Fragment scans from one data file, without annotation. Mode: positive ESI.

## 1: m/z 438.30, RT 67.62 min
High (>33%) at m/z 438.300.
Mid (8-33%) at m/z 398.300.
